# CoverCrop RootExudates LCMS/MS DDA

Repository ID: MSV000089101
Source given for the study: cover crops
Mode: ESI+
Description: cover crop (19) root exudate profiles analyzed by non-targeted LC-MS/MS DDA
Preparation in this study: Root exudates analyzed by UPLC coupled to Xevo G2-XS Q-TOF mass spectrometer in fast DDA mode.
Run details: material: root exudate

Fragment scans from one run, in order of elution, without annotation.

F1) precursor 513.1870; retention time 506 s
mz:
169.1010,178.1669,207.0660,226.0568,259.1369,284.7108,288.1576,292.1499,294.1339,298.2019,327.8729,341.1740,348.8201,373.9741,379.0244,395.1301,396.1301,396.3503,407.7011,409.0957,411.0783,413.1425,432.2834,433.2206,438.1757,453.2485,453.8539,513.1894
Int.:
0.38,0.31,0.47,0.88,0.58,0.33,0.52,0.39,0.52,0.50,0.44,0.42,0.44,0.39,0.46,0.52,0.35,0.57,0.39,0.44,0.35,0.83,0.72,0.99,0.35,0.33,0.39,1.00

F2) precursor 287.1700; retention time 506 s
mz:
107.0804,121.1058,123.1180,128.0589,131.0834,141.0276,147.0793,171.0813,172.0761,172.0839,185.1305,211.1106,213.1276,214.1334,226.1329,227.1431,227.1585,239.1538,254.1189,270.1900
Int.:
0.02,0.02,0.02,0.03,0.05,0.03,0.02,1.00,0.02,0.05,0.02,0.06,0.64,0.03,0.07,0.22,0.04,0.02,0.03,0.04

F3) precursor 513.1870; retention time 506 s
mz:
121.1026,126.0045,126.0102,126.0637,139.9141,172.0438,189.0587,201.9758,266.1118,333.1036,338.0999,378.6736,386.2860,390.1445,394.0234,395.1812,395.2022,402.2812,423.2029,429.1956,431.0609,454.1238,455.7896,467.2126,467.3123,472.3159,473.2314,490.1695
Int.:
0.21,0.22,0.21,0.35,0.22,0.38,0.36,0.21,0.31,0.29,0.33,0.35,0.24,0.21,1.00,0.20,0.37,0.46,0.31,0.43,0.51,0.24,0.24,0.20,0.31,0.23,0.26,0.20

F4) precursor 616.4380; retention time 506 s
mz:
59.0487,83.0848,112.1131,115.0809,116.0775,117.0922,144.0372,175.0312,175.1332,175.1478,219.0652,231.1635,233.1751,233.1844,277.1563,293.8155,332.1548,385.7767,392.1497,395.1518,430.0520,432.1873,453.2335,488.2970,513.6110,520.0875,577.3243,599.4459
Int.:
0.05,0.04,0.06,0.13,0.05,1.00,0.04,0.04,0.44,0.12,0.05,0.04,0.29,0.07,0.05,0.04,0.08,0.06,0.05,0.05,0.04,0.04,0.04,0.05,0.04,0.04,0.05,0.04

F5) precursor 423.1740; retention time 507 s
mz:
105.0352,110.0373,123.0423,168.1475,173.0597,173.0668,197.0947,209.1315,210.0823,210.0912,226.1532,237.1157,239.1308,241.0803,252.1608,255.1434,270.1795,283.1317,297.1464,300.8476,309.1421,320.8942,341.0667,342.0836,343.1594,355.1266,365.2253,383.1846
Int.:
0.24,0.68,0.60,0.31,0.36,0.20,0.23,0.35,0.54,0.49,0.20,0.23,0.24,0.23,0.19,0.81,0.22,0.24,0.22,0.22,0.24,0.54,0.20,0.55,1.00,0.20,0.27,0.21

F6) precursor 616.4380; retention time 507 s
mz:
59.0507,101.0947,101.1013,117.0918,118.1069,157.1219,159.1450,174.1285,175.1319,175.1402,175.9618,176.1396,176.2286,233.1727,233.1832,233.1943,254.1312,267.1634,291.2146,293.2341,421.1562,461.1845,486.2617,490.0096,493.7765,494.0880,599.4373,607.3018
Int.:
0.18,0.12,0.09,1.00,0.07,0.06,0.13,0.07,0.70,0.19,0.05,0.08,0.04,0.24,0.10,0.06,0.08,0.05,0.06,0.08,0.04,0.04,0.07,0.05,0.05,0.06,0.06,0.05

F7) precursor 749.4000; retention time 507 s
mz:
156.9748,330.2202,366.1204,413.1145,413.6748,429.1776,429.1901,430.1949,432.9492,453.9909,595.2294,595.3002,615.4742,621.5318,627.3046,651.4363,655.7766,662.9774,681.3237,681.3591,686.4073,690.9941,696.8645,708.9885,714.2021,720.6892,738.0516,749.4106
Int.:
0.02,0.01,0.02,0.02,0.01,0.05,0.07,0.01,0.01,0.01,0.02,0.02,0.02,0.01,0.04,0.03,0.02,0.02,0.02,0.01,0.02,0.02,0.03,0.01,0.01,0.02,0.01,1.00

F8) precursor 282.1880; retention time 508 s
mz:
57.0335,77.0321,84.9625,96.0871,105.0369,105.0664,109.1057,129.0446,135.0812,143.0941,147.1223,149.1445,150.0734,151.0032,166.0834,178.0816,185.1261,193.0246,197.0049,209.0947,223.0576,236.1448,241.0384,251.0963,252.0443,253.1145,264.1808,265.1647
Int.:
0.36,0.65,0.38,0.54,0.64,0.36,0.64,0.41,0.86,0.50,0.50,0.67,0.56,0.42,0.45,0.77,0.36,0.47,0.47,0.44,0.44,0.39,0.47,0.41,0.65,0.47,1.00,0.62

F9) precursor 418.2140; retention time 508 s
mz:
139.0658,175.1102,175.1220,203.1035,203.1147,204.1140,207.1347,208.1526,213.0950,231.1038,235.1365,249.1064,249.1474,249.1605,263.1276,264.1358,264.1473,277.1424,278.1476,281.1756,281.1926,295.1731,309.1708,329.0695,359.2006,361.2253,378.1702,378.2070
Int.:
0.05,0.26,0.04,0.94,0.42,0.14,0.11,0.04,0.04,0.34,0.48,0.03,0.22,0.14,0.70,0.07,0.04,1.00,0.12,0.12,0.04,0.14,0.14,0.04,0.06,0.05,0.05,0.05

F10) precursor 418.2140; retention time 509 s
mz:
119.0828,147.1152,147.1252,157.0979,175.1123,203.1069,204.1110,207.1393,221.1581,231.0987,231.1094,231.1277,232.1047,235.1221,235.1358,249.1472,250.1440,263.1277,264.1335,277.1449,278.1484,281.1768,291.1524,295.1447,299.7030,309.1699,319.1566,341.1948
Int.:
0.05,0.07,0.03,0.03,0.20,1.00,0.21,0.06,0.06,0.13,0.16,0.03,0.03,0.06,0.29,0.31,0.04,0.62,0.18,0.83,0.08,0.14,0.05,0.03,0.03,0.03,0.03,0.03

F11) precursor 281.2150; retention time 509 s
mz:
71.0510,74.0701,81.0698,91.0645,93.0745,95.0867,101.0239,109.0920,110.1030,121.0985,121.1128,134.1042,147.1139,147.1250,157.0588,178.0814,195.0766,197.0972,197.1337,203.0434,203.0505,222.1326,224.1429,225.0782,225.1157,237.0700,263.1701,264.1772
Int.:
0.19,0.16,0.22,0.29,0.17,1.00,0.17,0.15,0.15,0.36,0.34,0.42,0.32,0.28,0.16,0.16,0.25,0.18,0.36,0.16,0.24,0.19,0.17,0.21,0.21,0.33,0.35,0.27

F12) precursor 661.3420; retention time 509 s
mz:
117.0918,117.1001,175.1271,175.1401,363.3433,368.9105,381.1046,445.7672,604.2412,638.8629,652.4826
Int.:
1.00,0.39,0.47,0.65,0.29,0.27,0.98,0.32,0.45,0.85,0.35

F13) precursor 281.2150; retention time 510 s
mz:
67.0541,79.0531,81.0748,91.0536,93.0675,95.0897,96.0981,109.0685,109.1020,121.0981,123.0501,123.1288,147.1117,158.0648,159.0519,186.1259,193.1137,199.1469,208.1193,210.0937,212.1171,225.1019,238.1627,241.0813,251.1676,252.1361,264.1719,264.1791
Int.:
0.31,0.56,0.60,0.31,0.34,0.98,0.41,0.33,0.67,0.35,0.48,0.35,0.55,0.37,0.33,0.39,0.78,0.48,0.61,0.56,0.31,0.33,0.35,0.37,0.64,0.33,1.00,0.47

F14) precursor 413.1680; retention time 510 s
mz:
82.0178,93.0719,162.9733,162.9817,163.9795,180.9673,181.1264,187.1097,209.1462,209.1712,212.0820,240.1197,280.1168,290.1297,291.1252,296.1691,308.1413,314.2079,314.2486,327.0062,369.2089,373.2000,373.2437,381.1648,381.1915,382.1913,395.2692,395.3116
Int.:
0.25,0.28,0.27,0.72,0.60,0.26,0.40,0.26,0.46,0.31,0.29,0.36,0.32,0.85,1.00,0.27,0.40,0.39,0.31,0.28,0.30,0.78,0.26,0.61,0.25,0.28,0.25,0.29

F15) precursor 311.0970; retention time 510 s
mz:
64.9780,81.0707,88.0289,98.9759,119.0904,124.0527,135.0788,148.1243,158.0960,160.1058,173.1317,181.0909,193.1132,195.0972,201.0852,209.0010,212.0327,219.1452,220.1404,223.1031,225.1251,225.1451,226.0293,226.1569,237.1917,266.1268,266.9836,267.0889
Int.:
0.26,0.24,0.52,0.29,0.27,0.29,0.33,0.28,0.27,0.33,1.00,0.60,0.36,0.53,0.24,0.32,0.40,0.64,0.23,0.65,0.35,0.23,0.37,0.32,0.23,0.24,0.27,0.31

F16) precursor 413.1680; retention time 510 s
mz:
82.0195,149.0252,162.9655,162.9760,183.0598,194.1131,209.1734,211.1770,253.0933,261.1594,267.1257,269.1574,273.0607,278.2769,287.1105,289.1106,289.1312,290.1349,290.1546,291.1156,291.1311,295.2088,303.1110,347.1841,350.2149,373.1903,379.0312,405.4502
Int.:
0.16,0.10,0.09,0.36,0.10,0.11,0.09,0.09,0.09,0.15,0.21,0.09,0.10,0.10,0.09,0.09,0.52,1.00,0.13,0.20,0.71,0.10,0.15,0.14,0.09,0.41,0.10,0.10

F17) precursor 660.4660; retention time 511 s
mz:
115.0777,116.0763,117.0919,159.1100,175.1219,175.1300,175.1363,233.1753,240.8951,251.1282,259.1309,318.1758,349.2642,354.0652,409.0738,410.0833,434.9859,447.0408,459.2816,489.2323,517.2598,564.8135,578.2728,579.2579,599.2574,600.2726,619.2027,620.1917
Int.:
0.05,0.09,1.00,0.06,0.08,0.24,0.47,0.37,0.07,0.09,0.05,0.05,0.06,0.05,0.05,0.08,0.08,0.10,0.06,0.08,0.06,0.07,0.08,0.08,0.05,0.05,0.22,0.12

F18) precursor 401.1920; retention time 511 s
mz:
109.0627,119.0903,175.1111,175.1202,193.1243,203.1013,203.1089,203.1221,204.1133,207.0039,213.1320,236.2618,249.1514,249.1936,263.1269,272.1284,273.1450,275.1145,281.2295,287.1251,292.2096,298.1608,307.2247,343.1979,357.2567,361.0835,361.0956,383.2941
Int.:
0.19,0.25,0.34,0.60,0.37,0.34,1.00,0.26,0.32,0.36,0.25,0.21,0.40,0.26,0.87,0.34,0.23,0.26,0.24,0.21,0.20,0.29,0.47,0.45,0.21,0.29,0.45,0.24

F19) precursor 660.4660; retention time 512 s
mz:
59.0547,115.0782,116.0778,117.0938,118.0980,131.1154,161.1154,173.1225,175.1343,176.1364,229.0609,233.1677,233.1781,237.1445,291.2131,291.2250,311.1200,342.0959,400.2185,404.4194,460.2661,549.3205,615.2210,619.2059,620.1902,620.2172,625.4532,643.4531
Int.:
0.10,0.26,0.15,0.96,0.13,0.10,0.12,0.12,1.00,0.10,0.12,0.17,0.38,0.11,0.13,0.24,0.17,0.11,0.12,0.10,0.12,0.14,0.09,0.17,0.31,0.26,0.11,0.09

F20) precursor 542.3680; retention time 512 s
mz:
101.0618,117.0862,117.0926,151.0737,159.1028,175.1345,209.0806,217.1385,227.0975,231.1150,239.1084,275.1871,311.1230,315.9605,367.2030,374.1926,386.9520,421.1587,432.2299,433.1904,461.1415,461.2137,465.1558,483.0319,501.3214,509.2799,525.3604,532.8908
Int.:
1.00,0.05,0.03,0.04,0.11,0.03,0.04,0.05,0.10,0.04,0.03,0.03,0.03,0.03,0.03,0.04,0.03,0.03,0.03,0.03,0.03,0.05,0.05,0.03,0.03,0.03,0.05,0.03

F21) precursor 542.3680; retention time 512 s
mz:
58.0737,101.0611,102.0657,117.0884,117.0980,119.0992,133.0902,133.1021,158.9140,159.0992,159.1188,160.1114,176.1415,231.1192,269.1649,279.1762,387.8369,417.1178,441.8008,460.3583,486.3060,489.9604,501.3425,502.1978,503.2182,515.2694,524.4151,542.3729
Int.:
0.03,1.00,0.03,0.08,0.09,0.03,0.08,0.03,0.03,0.05,0.03,0.05,0.05,0.03,0.04,0.03,0.03,0.04,0.03,0.03,0.10,0.03,0.07,0.03,0.04,0.05,0.03,0.03

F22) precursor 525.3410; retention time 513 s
mz:
84.0498,101.0601,102.0177,102.0623,160.0817,175.1296,225.0113,277.1292,284.1566,286.1689,287.1927,290.2031,313.1412,325.2151,342.2166,348.2525,351.7209,357.2290,365.1054,381.1880,388.1609,417.1756,449.3477,450.3262,480.1549,485.2961,498.2765,508.2432
Int.:
0.08,1.00,0.06,0.11,0.07,0.04,0.05,0.06,0.08,0.04,0.04,0.04,0.06,0.04,0.04,0.05,0.06,0.04,0.04,0.06,0.08,0.05,0.05,0.04,0.06,0.05,0.06,0.05

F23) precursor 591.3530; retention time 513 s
mz:
90.0628,99.0402,119.0862,193.0949,234.1109,249.1790,289.1440,303.1618,307.1908,340.8253,365.1097,376.3214,387.0906,394.1058,406.8724,414.1973,447.0606,459.1837,485.3507,486.3362,535.6477,550.5281,569.3019
Int.:
0.48,0.29,0.30,0.38,0.29,0.28,0.26,1.00,0.36,0.28,0.33,0.65,0.28,0.26,0.28,0.33,0.34,0.29,0.33,0.24,0.26,0.38,0.27

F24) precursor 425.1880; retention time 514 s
mz:
110.0346,111.0387,123.0390,123.0473,138.0652,148.1118,159.1188,162.1416,209.0774,209.0865,210.0836,210.0952,211.0929,225.0150,235.1481,237.1106,238.1140,239.0609,239.1281,239.1420,242.1324,284.1466,325.1569,344.1243,344.1748,378.2443,392.9910,407.2512
Int.:
0.35,0.04,0.10,0.21,1.00,0.02,0.03,0.03,0.13,0.19,0.25,0.05,0.18,0.02,0.03,0.24,0.05,0.02,0.13,0.04,0.04,0.04,0.09,0.04,0.02,0.02,0.03,0.03

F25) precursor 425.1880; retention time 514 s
mz:
97.0683,110.0179,110.0331,110.0394,123.0400,123.0508,125.0256,138.0627,138.0722,151.0792,156.9659,171.0421,195.0995,209.0833,210.0746,210.0903,211.0925,211.1072,212.0963,239.1257,240.1329,325.1588,343.1252,343.1392,344.1359,370.1243,384.2218,408.2052
Int.:
0.10,0.04,0.27,0.16,0.21,0.19,0.04,1.00,0.68,0.05,0.03,0.05,0.04,0.10,0.06,0.37,0.13,0.04,0.06,0.39,0.05,0.09,0.08,0.05,0.05,0.03,0.07,0.04

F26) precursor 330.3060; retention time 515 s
mz:
70.0661,88.0747,88.0793,102.0917,106.0870,211.1857,286.3115,312.2770,312.3267,313.3290
Int.:
0.07,0.16,0.11,0.15,0.40,0.12,0.08,0.07,1.00,0.17

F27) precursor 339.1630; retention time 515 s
mz:
94.0386,109.0988,121.1042,131.0842,143.0902,153.0920,173.1349,194.0985,196.0414,199.1232,201.0802,207.1196,209.1097,219.1733,220.1286,221.1662,222.1722,248.8846,250.1343,252.9969,257.0539,258.0543,258.1495,263.2035,265.1813,295.2492,299.1313,311.2082
Int.:
0.07,0.13,0.06,0.05,0.06,0.07,0.07,0.10,0.05,0.09,0.06,0.05,0.09,1.00,0.05,0.11,0.35,0.06,0.07,0.06,0.06,0.05,0.51,0.07,0.18,0.07,0.07,0.06

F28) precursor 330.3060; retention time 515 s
mz:
70.0639,88.0762,102.0903,106.0867,211.1845,286.3114,312.3258,313.3263,313.3426
Int.:
0.06,0.25,0.10,0.34,0.06,0.08,1.00,0.10,0.06

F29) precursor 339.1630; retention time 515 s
mz:
97.1077,119.0925,123.0412,137.1339,163.0984,164.0826,174.0959,178.1408,197.1332,209.0791,219.1739,221.8954,222.1610,238.1574,239.1487,247.1767,251.2100,252.1315,258.1415,258.1515,265.7064,277.1904,284.2486,293.2196,299.1377,321.2274,321.2424,322.2207
Int.:
0.32,0.26,0.40,0.24,0.28,0.34,0.39,0.36,0.22,0.32,0.57,0.23,0.32,1.00,0.22,0.23,0.26,0.21,0.96,0.72,0.26,0.24,0.27,0.22,0.56,0.22,0.58,0.28

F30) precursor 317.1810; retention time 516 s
mz:
107.0874,109.1006,135.1201,145.1029,147.1146,149.0971,155.0875,157.1035,159.1184,161.1332,163.1169,171.1178,175.1146,187.1506,189.1289,197.1269,197.1382,211.1564,215.1436,218.1346,229.1607,243.2109,253.1963,271.2026,271.2137,272.2096,272.2211,299.2015
Int.:
0.18,0.09,0.10,1.00,0.17,0.18,0.11,0.09,0.31,0.10,0.31,0.19,0.09,0.10,0.13,0.18,0.24,0.18,0.48,0.13,0.17,0.40,0.36,0.98,0.90,0.32,0.14,0.10

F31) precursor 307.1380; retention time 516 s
mz:
91.0562,95.0315,123.0781,123.1160,144.9988,149.0631,160.1061,162.0891,167.1435,184.8766,196.1016,207.0939,210.1396,217.1306,221.0427,225.0798,231.1430,237.1003,237.1230,247.1122,260.0870,264.1164,275.1080,276.0988,279.0786,289.1549,290.1827,291.1076
Int.:
0.29,0.19,0.23,0.24,0.21,0.28,0.19,0.62,0.24,0.22,0.19,0.19,0.26,0.20,0.24,0.20,0.21,0.57,0.26,0.19,0.22,0.58,1.00,0.42,0.35,0.29,0.21,0.21

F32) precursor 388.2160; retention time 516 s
mz:
97.0399,104.9944,123.0917,150.0570,160.9733,161.1297,224.0634,233.1451,243.1564,244.2021,251.0031,261.1077,275.0704,275.1140,278.2429,283.1510,287.1533,288.0650,295.1704,305.8917,306.0940,306.9012,311.1368,341.2967,347.1546,347.2222,348.2104,348.2246
Int.:
0.21,0.48,0.21,0.27,0.24,0.23,0.25,0.26,0.28,0.25,0.23,0.21,0.25,0.25,0.26,0.21,0.28,0.44,0.49,1.00,0.25,0.23,0.21,0.23,0.41,0.31,0.25,0.25

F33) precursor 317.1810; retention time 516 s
mz:
105.0701,107.0868,109.0991,125.1013,145.1005,145.1095,147.1164,147.1271,149.1002,159.1136,159.1215,161.1315,163.1107,163.1186,169.1045,171.1174,173.1401,187.1508,189.1373,197.1366,215.1382,215.1490,243.2007,243.2147,253.1974,262.1578,271.2069,272.2077
Int.:
0.10,0.12,0.07,0.09,0.47,0.10,0.15,0.07,0.16,0.11,0.08,0.23,0.21,0.13,0.10,0.07,0.07,0.11,0.15,0.22,0.13,0.17,0.07,0.25,0.26,0.08,1.00,0.18

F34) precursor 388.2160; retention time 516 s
mz:
83.0837,84.0438,109.1048,120.0916,143.1086,159.1252,203.0332,213.1610,218.8737,220.2249,230.8580,232.1001,232.1624,269.1353,277.1960,279.2562,285.1332,287.1531,301.1689,304.1012,305.8982,306.8387,329.1189,336.7989,347.1646,348.2432,351.1861,361.1916
Int.:
0.62,0.65,0.57,0.62,0.57,0.73,0.54,0.54,0.51,0.78,0.54,0.54,0.65,0.70,0.57,0.51,0.65,0.70,0.65,0.84,0.54,0.59,1.00,1.00,0.89,0.54,0.78,0.54

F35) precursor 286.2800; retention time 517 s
mz:
71.0842,71.0930,77.0337,85.1010,95.0890,105.0322,105.0393,131.0734,131.0886,142.0735,144.9234,149.1362,155.0855,168.0023,173.1283,182.0982,186.1305,193.0672,194.8348,208.0947,214.1562,216.0888,231.1395,233.1885,258.1716,268.2987,268.3090,269.3095
Int.:
0.22,0.12,0.16,0.12,0.17,0.15,0.26,0.12,0.12,0.12,0.12,0.19,0.17,0.14,0.18,0.23,0.27,0.14,0.13,0.12,0.14,0.16,0.14,0.16,0.15,1.00,0.75,0.72

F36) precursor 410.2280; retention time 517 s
mz:
100.1136,107.0573,133.0704,146.0586,146.0995,149.1013,179.0104,191.1102,201.1317,205.1143,216.0156,225.0178,229.1576,241.1487,277.1840,282.1493,283.1193,287.1060,310.1603,328.1183,328.2113,343.1258,344.1461,352.2046,365.2114,368.2141,369.1906,392.2070
Int.:
0.45,0.87,0.50,0.53,0.45,0.42,0.43,0.53,0.38,0.70,0.38,1.00,0.40,0.48,0.50,0.45,0.43,0.40,0.40,0.42,0.40,0.40,0.48,0.55,0.52,0.43,0.40,0.40

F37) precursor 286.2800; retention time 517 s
mz:
69.0693,71.0838,109.1005,113.0644,142.0760,153.0554,167.1093,171.1157,179.0314,181.0593,187.0390,189.1420,198.9322,211.1369,214.1642,215.1599,216.0963,223.1151,227.1597,242.1897,242.2793,245.1663,245.1766,268.1279,268.1733,268.2803,268.3021,269.0361
Int.:
0.12,0.18,0.07,0.09,0.07,0.13,0.08,0.09,0.08,0.08,0.12,0.13,0.10,0.08,0.08,0.17,0.09,0.09,0.07,0.10,0.09,0.10,0.13,0.11,0.11,0.10,1.00,0.07

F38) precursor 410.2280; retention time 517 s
mz:
71.0835,98.0604,101.1200,109.1062,128.0746,145.0625,196.1191,197.1266,201.0933,212.1250,229.1653,237.0952,243.0587,265.1052,265.1934,268.1743,274.0195,306.0600,310.1360,329.1375,336.1157,343.1281,343.1442,354.0915,355.1578,369.2179,393.3208,398.8538
Int.:
0.37,0.37,0.65,0.28,0.34,0.48,0.28,0.37,0.31,0.31,0.29,0.37,0.32,0.28,0.38,0.34,0.65,0.37,0.29,0.62,0.40,0.72,0.68,1.00,0.40,0.40,0.40,0.83

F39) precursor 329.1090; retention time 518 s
mz:
77.0430,78.9852,103.0514,103.0616,105.0304,105.0369,121.0720,131.0476,135.0813,147.0803,159.0417,159.0490,163.0794,169.0977,178.1352,195.1261,202.1534,202.1673,207.1163,213.1241,214.1623,223.1156,224.1153,227.1603,255.1686,269.1224,274.1314,312.2604
Int.:
0.14,0.20,0.15,0.18,0.41,1.00,0.28,0.18,0.08,0.14,0.39,0.44,0.15,0.14,0.10,0.11,0.13,0.15,0.08,0.11,0.09,0.26,0.10,0.11,0.08,0.14,0.11,0.09

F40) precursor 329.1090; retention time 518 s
mz:
95.0853,105.0301,105.0363,106.0405,119.0919,127.0758,133.0336,149.0955,159.0365,159.0488,160.0775,162.8970,167.0901,173.0554,174.0675,177.1281,199.0811,200.1450,223.1180,227.1104,232.1121,241.1213,242.1324,243.1989,264.1635,284.1685,289.1874,312.2668
Int.:
0.10,0.24,0.34,0.10,0.25,0.11,0.09,0.10,0.15,1.00,0.09,0.14,0.15,0.16,0.11,0.21,0.09,0.14,0.34,0.10,0.09,0.39,0.17,0.12,0.10,0.10,0.11,0.18

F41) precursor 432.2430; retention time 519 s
mz:
91.0547,98.9813,129.0767,183.0959,185.0903,207.0145,223.0760,233.1221,263.1623,269.0716,276.1111,281.0164,285.1535,291.1573,307.0132,307.1607,309.0287,309.1108,346.2438,363.1851,380.9776,386.1423,389.3249,389.6725,391.1084,414.0215,415.1388,415.2905
Int.:
0.32,1.00,0.29,0.31,0.37,0.41,0.31,0.28,0.28,0.29,0.29,0.38,0.37,0.35,0.43,0.29,0.40,0.46,0.31,0.32,0.91,0.63,0.35,0.49,0.29,0.37,0.37,0.29

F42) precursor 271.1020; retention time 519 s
mz:
77.0361,79.0047,95.0836,95.0904,101.0954,105.0332,109.1035,113.0611,115.0605,117.0669,119.0926,123.0811,145.0665,155.0440,155.0511,173.0607,174.0652,184.1204,187.1098,187.8596,210.1012,230.1382,230.1575,239.0811,239.0971,254.1143,255.1121,256.1540
Int.:
0.05,0.03,0.03,0.03,0.02,0.82,0.02,0.03,0.05,0.03,0.04,0.05,0.13,0.03,0.02,1.00,0.13,0.03,0.03,0.03,0.03,0.07,0.03,0.03,0.05,0.06,0.09,0.02

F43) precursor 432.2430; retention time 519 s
mz:
102.0648,119.0908,221.1567,222.1069,232.1158,233.1209,257.1461,259.1158,259.1404,261.1751,261.9772,266.2180,273.1240,308.1287,313.1454,314.0175,323.1816,333.2792,345.2522,374.1043,382.1487,387.1854,389.2139,391.2087,391.2445,396.3871,398.1732,414.3216
Int.:
0.22,0.25,0.23,0.20,0.20,0.25,0.27,0.25,0.49,0.37,0.24,0.19,0.56,0.33,0.27,0.22,0.38,1.00,0.23,0.20,0.20,0.22,0.20,0.20,0.20,0.26,0.25,0.43

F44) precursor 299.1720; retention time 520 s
mz:
109.1022,117.0702,129.0764,131.0853,133.0981,133.1074,141.0760,147.1205,155.0795,155.0865,156.0902,159.1161,159.1252,160.1195,169.0997,171.1154,173.1318,181.1054,183.1124,183.1223,197.1324,197.1496,198.1367,199.1521,210.1410,211.1481,253.1964,254.2009
Int.:
0.06,0.14,0.07,0.14,0.19,0.10,0.12,0.09,0.24,0.85,0.07,0.30,0.13,0.08,0.14,0.13,0.15,0.07,0.08,0.24,0.34,0.08,0.10,0.07,0.11,0.78,1.00,0.26

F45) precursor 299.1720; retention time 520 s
mz:
105.0737,115.0582,117.0719,131.0857,133.1014,141.0707,143.0804,143.0878,155.0854,156.0881,157.1008,159.1178,167.0865,169.1016,173.1343,181.1077,183.1167,185.1337,193.0973,197.1340,210.1401,210.1485,211.1485,212.1511,225.1611,253.1945,254.1969,254.2103
Int.:
0.03,0.04,0.20,0.06,0.16,0.11,0.06,0.06,0.82,0.06,0.03,0.27,0.05,0.16,0.13,0.05,0.13,0.06,0.04,0.28,0.06,0.05,0.44,0.09,0.06,1.00,0.10,0.05

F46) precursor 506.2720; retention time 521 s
mz:
189.1344,199.1524,245.1514,273.1515,277.1745,277.1915,278.1872,305.1744,306.1779,306.1901,333.1660,333.1794,334.1759,337.1894,337.2041,338.2012,347.1950,365.1953,366.2012,369.2189,397.2240,398.2390,429.2419,457.2465,465.2201
Int.:
0.03,0.03,0.02,0.10,0.06,0.03,0.03,0.54,0.05,0.02,0.14,0.12,0.06,0.08,0.21,0.03,0.03,1.00,0.18,0.03,0.05,0.04,0.03,0.11,0.02

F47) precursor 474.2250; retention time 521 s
mz:
85.0628,178.9950,227.1487,237.1114,251.1824,285.0895,287.2231,290.7634,305.1682,310.1444,325.0703,335.2620,347.1721,352.0851,352.1214,353.0840,357.2781,362.0828,365.2492,377.0954,392.1040,392.2104,393.0126,393.1125,393.1339,410.2670,434.1432,457.2557
Int.:
0.61,0.71,0.38,0.47,0.36,0.64,0.36,0.39,0.38,0.47,0.53,0.61,0.41,1.00,0.53,0.33,0.39,0.36,0.36,0.33,0.48,0.50,0.35,0.86,0.77,0.53,0.38,0.36

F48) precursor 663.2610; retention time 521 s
mz:
178.1143,267.2805,320.1319,321.1751,338.2067,342.1976,343.1057,343.1273,343.1445,344.1288,344.1487,361.1759,363.2491,393.1606,432.2529,467.2072,470.3005,491.1662,497.1251,518.3405,539.2653,545.9420,578.3339,581.2672,582.3232,617.2012,646.2561,655.8832
Int.:
0.07,0.12,0.13,0.13,0.06,0.13,0.07,1.00,0.41,0.11,0.14,0.10,0.07,0.09,0.06,0.09,0.07,0.07,0.07,0.09,0.07,0.09,0.13,0.06,0.07,0.09,0.07,0.09

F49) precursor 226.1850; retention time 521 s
mz:
59.0512,74.0554,74.0610,77.0411,83.0859,85.0297,88.0751,91.0503,98.9599,98.9671,99.9733,100.9684,101.0281,102.0904,102.0978,106.0712,107.0866,128.0617,129.0647,134.0937,144.1368,144.1445,145.1394,151.0030,181.1017,182.0793,197.1039,211.0698
Int.:
0.03,0.03,0.05,0.03,0.03,0.03,0.21,0.04,0.04,0.06,0.04,0.03,0.03,0.21,0.12,0.04,0.03,0.05,0.03,0.05,1.00,0.75,0.20,0.03,0.03,0.04,0.03,0.03

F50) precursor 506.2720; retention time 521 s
mz:
245.1500,273.1428,274.1480,277.1809,287.1672,301.1506,305.1740,305.1880,306.1755,315.1636,333.1705,333.1806,334.1688,337.1167,337.1960,337.2097,338.1257,343.0260,347.1791,365.1967,366.1994,366.2170,369.2301,379.2252,397.2274,429.2413,457.2378,465.1921
Int.:
0.03,0.06,0.03,0.17,0.06,0.04,0.60,0.13,0.07,0.03,0.24,0.10,0.05,0.06,0.18,0.09,0.04,0.03,0.03,1.00,0.10,0.05,0.10,0.03,0.10,0.02,0.05,0.03

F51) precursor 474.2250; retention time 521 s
mz:
174.1386,180.1324,249.1678,267.1155,273.1504,287.7664,294.3050,297.1905,301.1080,307.1174,311.1297,349.1825,351.0878,351.1368,352.0839,352.1091,353.0869,368.1799,370.0991,375.2025,375.2643,376.2886,377.1075,392.1261,394.0909,394.1224,422.2036,429.2903
Int.:
0.21,0.14,0.15,0.18,0.16,0.18,0.16,0.18,0.14,0.17,0.17,0.18,0.29,0.28,0.54,0.17,0.29,0.28,0.21,1.00,0.17,0.18,0.18,0.17,0.15,0.57,0.16,0.30
